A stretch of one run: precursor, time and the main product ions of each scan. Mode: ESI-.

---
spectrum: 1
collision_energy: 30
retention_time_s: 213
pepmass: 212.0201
ms2:
  92.049: 33
  134.026: 7
  136.042: 22
  141.000: 31
  146.096: 45
  148.111: 100
  156.011: 22

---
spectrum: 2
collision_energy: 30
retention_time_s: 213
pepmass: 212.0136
ms2:
  92.049: 32
  134.026: 6
  136.042: 23
  141.000: 35
  146.096: 49
  148.111: 100
  156.011: 25
  212.011: 8

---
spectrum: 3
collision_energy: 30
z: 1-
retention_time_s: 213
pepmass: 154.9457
ms2:
  72.991: 3
  113.115: 1
  154.946: 100

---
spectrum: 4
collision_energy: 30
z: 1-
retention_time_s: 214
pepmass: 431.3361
ms2:
  173.828: 31
  184.570: 30
  201.457: 30
  304.202: 100
  412.827: 36

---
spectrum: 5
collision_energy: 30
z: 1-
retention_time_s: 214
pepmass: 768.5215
ms2:
  173.148: 1
  191.816: 1
  203.042: 2
  330.785: 2
  430.029: 1
  464.281: 21
  672.432: 2
  768.522: 100

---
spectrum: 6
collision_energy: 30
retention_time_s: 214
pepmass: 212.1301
ms2:
  92.049: 33
  134.027: 7
  136.042: 20
  141.000: 34
  146.096: 42
  148.112: 100
  156.011: 20

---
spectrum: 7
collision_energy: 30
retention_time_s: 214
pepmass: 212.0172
ms2:
  92.049: 29
  134.027: 6
  136.042: 23
  141.000: 34
  146.096: 50
  148.112: 100
  156.011: 23

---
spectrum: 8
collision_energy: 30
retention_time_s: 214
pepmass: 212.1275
ms2:
  92.049: 29
  134.026: 7
  136.042: 24
  141.000: 30
  146.096: 48
  148.111: 100
  156.011: 24

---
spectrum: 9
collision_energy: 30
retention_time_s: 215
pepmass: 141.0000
ms2:
  78.480: 86
  97.532: 100
  128.346: 82
  128.386: 97
  136.447: 96

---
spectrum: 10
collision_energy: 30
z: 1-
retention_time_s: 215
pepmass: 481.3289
ms2:
  89.060: 47
  201.178: 68
  391.234: 100

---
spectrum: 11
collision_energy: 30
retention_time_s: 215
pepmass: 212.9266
ms2:
  92.049: 17
  93.052: 18
  136.042: 14
  137.045: 8
  141.000: 16
  142.003: 20
  147.099: 50
  148.112: 9
  149.115: 100
  156.011: 10
  157.014: 14

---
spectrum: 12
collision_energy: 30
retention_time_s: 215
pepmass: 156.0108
ms2:
  78.972: 2
  79.980: 2
  92.049: 51
  156.011: 100

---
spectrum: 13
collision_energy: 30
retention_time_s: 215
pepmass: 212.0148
ms2:
  92.049: 32
  134.027: 6
  136.042: 24
  141.000: 36
  146.096: 45
  148.111: 100
  156.011: 22

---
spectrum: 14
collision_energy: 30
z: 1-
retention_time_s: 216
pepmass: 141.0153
ms2:
  74.746: 99
  94.208: 100

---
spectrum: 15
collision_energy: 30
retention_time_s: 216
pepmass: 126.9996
ms2:
  90.265: 100
  117.923: 93

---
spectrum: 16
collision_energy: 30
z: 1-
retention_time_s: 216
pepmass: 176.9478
ms2:
  76.969: 1
  82.954: 1
  89.073: 1
  94.979: 7
  156.941: 100
  158.937: 8
  176.948: 18

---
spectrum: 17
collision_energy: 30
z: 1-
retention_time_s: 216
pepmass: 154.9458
ms2:
  72.992: 1
  154.946: 100

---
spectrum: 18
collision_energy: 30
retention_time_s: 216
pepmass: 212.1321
ms2:
  92.049: 30
  134.026: 5
  136.042: 23
  141.000: 32
  146.096: 48
  148.112: 100
  156.011: 18

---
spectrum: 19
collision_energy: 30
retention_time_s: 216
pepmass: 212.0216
ms2:
  92.049: 29
  134.027: 5
  136.042: 22
  141.000: 34
  146.096: 43
  148.112: 100
  156.011: 21
  212.024: 10

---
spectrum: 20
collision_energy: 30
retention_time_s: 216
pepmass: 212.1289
ms2:
  92.049: 32
  136.042: 23
  141.000: 37
  146.096: 47
  148.112: 100
  156.011: 23

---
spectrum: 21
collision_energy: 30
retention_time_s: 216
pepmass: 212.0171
ms2:
  92.049: 33
  134.026: 6
  136.042: 22
  141.000: 32
  146.096: 46
  148.112: 100
  156.011: 20

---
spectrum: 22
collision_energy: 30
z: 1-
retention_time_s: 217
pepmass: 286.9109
ms2:
  156.432: 1
  158.641: 1
  197.336: 7
  203.009: 1
  214.913: 6
  232.924: 100

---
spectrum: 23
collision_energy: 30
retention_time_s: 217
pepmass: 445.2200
ms2:
  103.916: 25
  304.201: 52
  313.256: 39
  331.265: 100
  336.856: 22
  341.168: 26

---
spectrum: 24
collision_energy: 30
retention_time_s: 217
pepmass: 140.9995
ms2:
  74.044: 70
  80.041: 67
  86.925: 85
  93.116: 79
  93.888: 87
  97.963: 82
  98.131: 69
  100.113: 85
  102.978: 75
  112.985: 79
  116.108: 69
  117.894: 81
  120.910: 84
  122.876: 74
  136.929: 74
  137.065: 100
  138.906: 68

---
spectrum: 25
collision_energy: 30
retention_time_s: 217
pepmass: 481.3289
ms2:
  110.413: 55
  391.233: 100
  426.227: 60

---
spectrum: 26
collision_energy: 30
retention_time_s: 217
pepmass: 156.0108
ms2:
  78.972: 2
  79.979: 3
  92.049: 43
  145.170: 1
  156.011: 100

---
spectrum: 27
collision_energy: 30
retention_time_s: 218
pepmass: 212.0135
ms2:
  92.049: 31
  134.026: 6
  136.042: 23
  141.000: 33
  146.096: 48
  148.112: 100
  156.011: 23

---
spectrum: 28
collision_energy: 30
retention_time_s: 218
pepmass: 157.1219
ms2:
  75.007: 5
  93.052: 6
  96.975: 6
  98.937: 16
  100.089: 3
  113.925: 50
  119.158: 3
  157.122: 100

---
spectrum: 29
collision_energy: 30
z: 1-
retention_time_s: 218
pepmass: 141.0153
ms2:
  79.942: 90
  92.697: 100
  123.641: 84

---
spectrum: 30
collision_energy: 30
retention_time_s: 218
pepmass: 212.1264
ms2:
  92.049: 28
  134.026: 6
  136.042: 25
  141.000: 32
  146.096: 52
  148.112: 100
  156.011: 22

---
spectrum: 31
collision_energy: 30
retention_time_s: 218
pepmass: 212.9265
ms2:
  92.049: 17
  93.052: 18
  136.042: 15
  137.046: 10
  141.000: 13
  142.003: 20
  147.099: 52
  148.112: 9
  149.115: 100
  156.011: 8
  157.014: 16

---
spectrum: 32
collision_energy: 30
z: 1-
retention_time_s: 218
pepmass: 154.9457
ms2:
  72.991: 3
  154.946: 100

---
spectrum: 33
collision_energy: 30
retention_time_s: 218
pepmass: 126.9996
ms2:
  106.984: 100

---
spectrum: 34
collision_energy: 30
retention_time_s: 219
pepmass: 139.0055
ms2:
  96.958: 100
  112.509: 6
  132.599: 7
  139.006: 29

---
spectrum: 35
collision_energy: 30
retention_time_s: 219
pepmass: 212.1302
ms2:
  92.049: 32
  134.027: 6
  136.042: 23
  141.000: 35
  146.096: 52
  148.112: 100
  156.011: 22

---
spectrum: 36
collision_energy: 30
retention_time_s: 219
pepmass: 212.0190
ms2:
  92.049: 34
  134.027: 8
  136.042: 23
  141.000: 36
  146.096: 48
  148.112: 100
  156.011: 22

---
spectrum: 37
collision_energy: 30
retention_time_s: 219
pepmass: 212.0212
ms2:
  92.049: 31
  136.042: 22
  141.000: 34
  146.096: 48
  148.112: 100
  156.011: 24

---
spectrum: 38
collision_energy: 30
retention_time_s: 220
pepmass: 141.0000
ms2:
  141.018: 100

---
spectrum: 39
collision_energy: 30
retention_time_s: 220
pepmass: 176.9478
ms2:
  94.979: 9
  156.942: 100
  158.937: 11
  174.953: 2
  176.947: 18

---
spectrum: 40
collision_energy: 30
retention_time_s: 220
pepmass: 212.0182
ms2:
  92.049: 31
  134.027: 7
  136.042: 24
  141.000: 33
  146.096: 47
  148.111: 100
  156.011: 24

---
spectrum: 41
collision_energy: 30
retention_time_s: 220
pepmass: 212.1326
ms2:
  92.049: 32
  134.027: 6
  136.042: 26
  141.000: 36
  146.096: 48
  148.111: 100
  156.011: 24
  212.136: 9

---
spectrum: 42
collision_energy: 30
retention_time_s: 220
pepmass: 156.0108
ms2:
  78.972: 2
  79.979: 4
  92.049: 50
  97.924: 1
  149.855: 1
  156.011: 100

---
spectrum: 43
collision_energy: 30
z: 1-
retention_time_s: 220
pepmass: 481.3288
ms2:
  71.204: 58
  122.800: 62
  176.594: 65
  203.050: 72
  391.233: 100

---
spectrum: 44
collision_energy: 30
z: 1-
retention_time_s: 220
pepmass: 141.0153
ms2:
  118.115: 99
  126.145: 100

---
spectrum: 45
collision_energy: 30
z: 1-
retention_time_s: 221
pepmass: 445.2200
ms2:
  97.062: 19
  152.877: 19
  189.228: 19
  313.258: 43
  331.266: 100
  333.373: 19

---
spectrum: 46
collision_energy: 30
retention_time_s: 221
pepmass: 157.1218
ms2:
  75.007: 5
  93.052: 5
  96.975: 3
  98.937: 12
  113.924: 59
  157.122: 100

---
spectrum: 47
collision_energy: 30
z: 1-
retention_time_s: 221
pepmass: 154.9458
ms2:
  72.991: 2
  154.946: 100

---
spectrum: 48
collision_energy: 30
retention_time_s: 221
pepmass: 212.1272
ms2:
  92.049: 34
  134.026: 6
  136.042: 23
  141.000: 36
  146.096: 49
  148.112: 100
  156.011: 20

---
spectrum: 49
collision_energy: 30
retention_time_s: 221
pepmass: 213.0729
ms2:
  92.049: 1
  93.052: 2
  136.042: 2
  137.046: 1
  141.000: 1
  142.003: 2
  147.099: 4
  148.111: 1
  149.115: 9
  156.011: 1
  157.015: 1
  213.077: 100

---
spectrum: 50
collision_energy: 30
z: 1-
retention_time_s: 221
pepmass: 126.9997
ms2:
  76.575: 100

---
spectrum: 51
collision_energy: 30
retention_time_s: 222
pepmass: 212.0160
ms2:
  92.049: 30
  134.026: 7
  136.042: 25
  141.000: 34
  146.096: 52
  148.112: 100
  156.011: 23

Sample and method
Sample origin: Homo sapiens
Acquired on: Thermo Q Exactive Plus Orbitrap
Study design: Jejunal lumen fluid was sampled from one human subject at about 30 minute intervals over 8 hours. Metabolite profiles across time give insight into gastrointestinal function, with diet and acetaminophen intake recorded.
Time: time point 18
Material: jejunum lumen supernatant
Method: CSH, negative mode
Run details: factor: Time point 18
Title: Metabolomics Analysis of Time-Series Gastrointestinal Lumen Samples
